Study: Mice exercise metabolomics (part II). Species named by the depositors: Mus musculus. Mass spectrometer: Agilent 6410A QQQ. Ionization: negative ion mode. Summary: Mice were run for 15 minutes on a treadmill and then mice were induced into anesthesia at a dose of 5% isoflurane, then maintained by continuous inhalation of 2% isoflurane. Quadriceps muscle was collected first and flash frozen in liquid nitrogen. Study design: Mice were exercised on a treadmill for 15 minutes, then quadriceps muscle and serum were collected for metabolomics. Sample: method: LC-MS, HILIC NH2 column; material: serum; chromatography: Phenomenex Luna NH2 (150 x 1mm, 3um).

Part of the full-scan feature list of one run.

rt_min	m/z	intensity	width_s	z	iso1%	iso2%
26.31	366.893	1.2e3	30	-	-	-
26.31	198.961	9.6e2	8	-	-	-
26.31	274.888	8.5e2	13	-	-	-
26.31	442.872	7.9e2	15	-	-	-
26.32	352.859	8.1e2	17	-	-	-
26.32	263.055	8.0e2	10	-	-	-
26.32	318.887	7.8e2	14	-	-	-
26.34	209.936	1.9e3	11	-	-	-
26.34	289.911	7.9e2	7	-	-	-
26.34	370.870	7.8e2	12	-	-	-
26.36	287.919	1.7e3	15	-	-	-
26.36	332.920	1.6e3	14	-	-	-
26.36	230.919	1.1e3	12	-	-	-
26.36	398.865	8.2e2	5	-	-	-
26.36	186.976	7.9e2	10	-	-	-
26.37	310.906	2.0e3	14	-	-	-
26.37	156.948	1.2e3	11	-	-	-
26.37	157.127	1.1e3	15	-	-	-
26.37	325.023	7.4e2	12	-	-	-
26.37	517.851	6.4e2	8	-	-	-
26.39	311.913	1.8e3	13	-	-	-
26.39	259.924	1.8e3	5	-	-	-
26.39	276.935	1.3e3	22	-	-	-
26.39	397.869	1.1e3	16	-	-	-
26.39	194.939	1.0e3	8	-	-	-
26.39	199.807	9.0e2	15	-	-	-
26.41	174.959	1.9e3	14	-	-	-
26.41	195.815	1.3e3	15	-	-	-
26.41	283.268	1.3e3	15	-	-	-
26.41	285.102	1.2e3	13	-	-	-
26.41	143.111	7.0e2	5	-	-	-
26.41	475.846	6.8e2	18	-	-	-
26.42	257.928	2.1e3	7	-	-	-
26.42	287.915	1.9e3	15	-	-	-
26.42	366.889	1.3e3	7	-	-	-
26.42	198.958	1.1e3	7	-	-	-
26.42	487.286	8.6e2	14	-	-	-
26.42	248.048	8.3e2	26	-	-	-
26.42	59.017	7.5e2	15	-	-	-
26.44	209.941	1.9e3	19	-	-	-
26.44	440.874	1.6e3	9	-	-	-
26.44	313.911	1.4e3	26	-	-	-
26.44	329.930	9.0e2	20	-	-	-
26.44	152.940	6.6e2	15	-	-	-
26.46	176.052	1.6e3	19	-	-	-
26.47	364.897	2.1e3	19	-	-	-
26.47	255.825	1.2e3	15	-	-	-
26.47	334.147	7.2e2	9	-	-	-
26.49	293.896	9.4e2	15	-	-	-
26.51	162.846	1.6e3	8	-	-	-
26.51	297.829	1.5e3	32	-	-	-
26.51	332.923	1.3e3	28	-	-	-
26.51	272.894	9.9e2	10	-	-	-
26.52	249.048	1.9e3	8	-	-	-
26.52	440.881	1.2e3	13	-	-	-
26.52	143.117	7.7e2	9	-	-	-
26.54	116.972	7.8e2	6	-	-	-
26.56	155.952	1.3e3	12	-	-	-
26.56	221.850	7.2e2	8	-	-	-
26.57	196.908	1.0e3	22	-	-	-
26.57	192.073	8.4e2	13	-	-	-
26.57	290.907	6.4e2	13	-	-	-
26.59	155.956	1.3e3	12	-	-	-
26.59	208.081	1.0e3	9	-	-	-
26.59	152.944	7.1e2	7	-	-	-
26.61	255.828	1.8e3	35	-	-	-
26.61	186.979	9.4e2	11	-	-	-
26.61	174.068	8.2e2	16	-	-	-
26.61	211.938	7.5e2	19	-	-	-
26.64	440.873	7.0e2	11	-	-	-
26.64	293.894	6.4e2	8	-	-	-
26.66	501.268	7.9e2	10	-	-	-
26.67	193.056	8.0e2	10	-	-	-
26.71	257.825	2.0e3	19	-	-	-
26.74	209.938	1.8e3	19	-	-	-
26.74	157.128	1.3e3	13	-	-	-
26.74	198.958	8.6e2	11	-	-	-
26.74	661.375	8.1e2	7	-	-	-
26.76	155.950	1.5e3	7	-	-	-
26.76	285.103	1.5e3	14	-	-	-
26.76	287.916	1.5e3	9	-	-	-
26.76	339.039	1.4e3	13	-	-	-
26.76	299.827	1.0e3	19	-	-	-
26.76	221.845	7.9e2	8	-	-	-
26.76	259.822	7.1e2	15	-	-	-
26.76	285.054	6.7e2	11	-	-	-
26.76	253.027	6.7e2	7	-	-	-
26.77	199.808	1.4e3	16	-	-	-
26.79	1170.400	1.3e3	11	-	-	-
26.79	490.291	6.7e2	15	-	-	-
26.81	1122.205	1.3e3	13	-	-	-
26.81	661.380	8.4e2	8	-	-	-
26.82	208.075	1.3e3	19	-	-	-
26.82	470.261	1.2e3	18	-	-	-
26.82	171.143	1.1e3	18	-	-	-
26.82	156.950	1.1e3	17	-	-	-
26.82	1033.986	6.4e2	33	-	-	-
26.84	261.062	1.9e3	33	-	-	-
26.84	176.050	1.8e3	13	-	-	-
26.84	174.063	1.3e3	18	-	-	-
26.84	635.356	1.2e3	16	-	-	-
26.84	285.052	1.1e3	9	-	-	-
26.84	263.057	9.5e2	14	-	-	-
26.84	504.279	8.2e2	21	-	-	-
26.84	607.387	8.1e2	10	-	-	-
26.84	459.315	7.8e2	7	-	-	-
26.84	637.356	7.2e2	46	-	-	-
26.86	1040.041	1.6e3	24	-	-	-
26.86	461.278	1.4e3	15	-	-	-
26.86	477.267	1.3e3	25	-	-	-
26.86	364.894	1.3e3	14	-	-	-
26.86	515.291	1.2e3	33	-	-	-
26.86	315.261	1.1e3	8	-	-	-
26.86	59.019	1.1e3	29	-	-	-
26.86	116.966	9.1e2	9	-	-	-
26.86	390.257	8.1e2	14	-	-	-
26.86	230.991	6.7e2	12	-	-	-
26.87	489.283	1.9e3	57	-	-	-
26.87	501.268	1.2e3	4	-	-	-
26.87	209.943	1.1e3	12	-	-	-
26.87	967.204	1.0e3	8	-	-	-
26.87	505.278	9.7e2	16	-	-	-
26.87	581.372	9.6e2	27	-	-	-
26.87	517.275	8.2e2	21	-	-	-
26.87	209.073	8.1e2	8	-	-	-
26.87	221.851	6.5e2	9	-	-	-
26.89	312.916	1.5e3	10	-	-	-
26.89	997.014	8.7e2	40	-	-	-
26.91	310.914	7.7e2	12	-	-	-
26.92	503.281	2.2e3	41	-	-	-
26.92	174.967	1.8e3	11	-	-	-
26.92	444.248	9.9e2	43	-	-	-
26.92	880.022	7.5e2	104	-	-	-
26.94	503.286	2.0e3	9	-	-	-
26.94	394.983	1.3e3	9	-	-	-
26.94	380.985	1.2e3	12	-	-	-
26.94	505.283	9.7e2	5	-	-	-
26.94	519.279	9.6e2	21	-	-	-
26.94	470.267	9.5e2	14	-	-	-
26.94	529.297	9.4e2	27	-	-	-
26.94	663.357	8.6e2	47	-	-	-
26.94	423.281	7.2e2	11	-	-	-
26.96	479.273	9.0e2	13	-	-	-
26.96	444.985	8.7e2	15	-	-	-
26.96	143.117	8.3e2	11	-	-	-
26.96	430.982	8.1e2	9	-	-	-
26.97	447.281	8.4e2	15	-	-	-
26.97	997.007	7.9e2	14	-	-	-
26.97	473.286	7.4e2	7	-	-	-
26.97	259.930	6.5e2	10	-	-	-
26.99	635.367	1.4e3	22	1	45	-
26.99	594.965	1.0e3	7	-	-	-
26.99	416.276	8.5e2	27	-	-	-
26.99	1176.653	7.0e2	9	-	-	-
27.01	489.292	1.8e3	14	-	-	-
27.01	950.482	1.1e3	11	-	-	-
27.01	499.289	9.3e2	24	-	-	-
27.01	694.962	7.8e2	5	-	-	-
27.02	119.036	1.7e3	11	-	-	-
27.02	1086.903	1.4e3	6	-	-	-
27.02	407.289	9.9e2	13	-	-	-
27.02	644.964	9.7e2	19	-	-	-
27.02	661.374	8.9e2	13	-	-	-
27.02	434.303	7.3e2	31	-	-	-
27.02	459.309	6.5e2	12	-	-	-
27.04	171.146	1.8e3	11	-	-	-
27.06	463.286	1.2e3	13	-	-	-
27.07	1154.462	1.6e3	12	-	-	-
27.07	312.921	1.3e3	7	-	-	-
27.07	1162.891	1.3e3	12	-	-	-
27.07	1155.408	1.1e3	6	-	-	-
27.07	449.299	1.0e3	32	-	-	-
27.07	513.298	9.6e2	36	-	-	-
27.07	115.087	7.6e2	16	-	-	-
27.07	236.189	7.5e2	11	-	-	-
27.07	194.947	6.4e2	12	-	-	-
27.09	171.150	1.6e3	6	-	-	-
27.09	437.274	1.4e3	9	-	-	-
27.09	997.021	8.8e2	9	-	-	-
27.09	486.268	7.7e2	17	-	-	-
27.09	263.061	7.1e2	7	-	-	-
27.12	285.107	1.9e3	21	-	-	-
27.12	199.812	1.1e3	9	-	-	-
27.12	1151.103	1.1e3	7	-	-	-
27.12	209.075	8.4e2	5	-	-	-
27.12	529.291	7.7e2	29	-	-	-
27.12	1173.227	7.2e2	9	-	-	-
27.14	1170.485	2.1e3	10	-	-	-
27.14	488.291	1.4e3	30	-	-	-
27.14	513.306	1.3e3	22	-	-	-
27.14	1041.014	1.2e3	12	-	-	-
27.14	199.177	1.1e3	36	-	-	-
27.14	334.153	7.4e2	8	-	-	-
27.14	121.036	7.0e2	21	-	-	-
27.14	1125.931	6.4e2	8	-	-	-
27.16	195.818	2.2e3	9	-	-	-
27.16	501.270	1.2e3	39	-	-	-
27.16	390.259	8.1e2	9	-	-	-
27.16	236.185	8.0e2	14	-	-	-
27.16	505.277	7.8e2	14	-	-	-
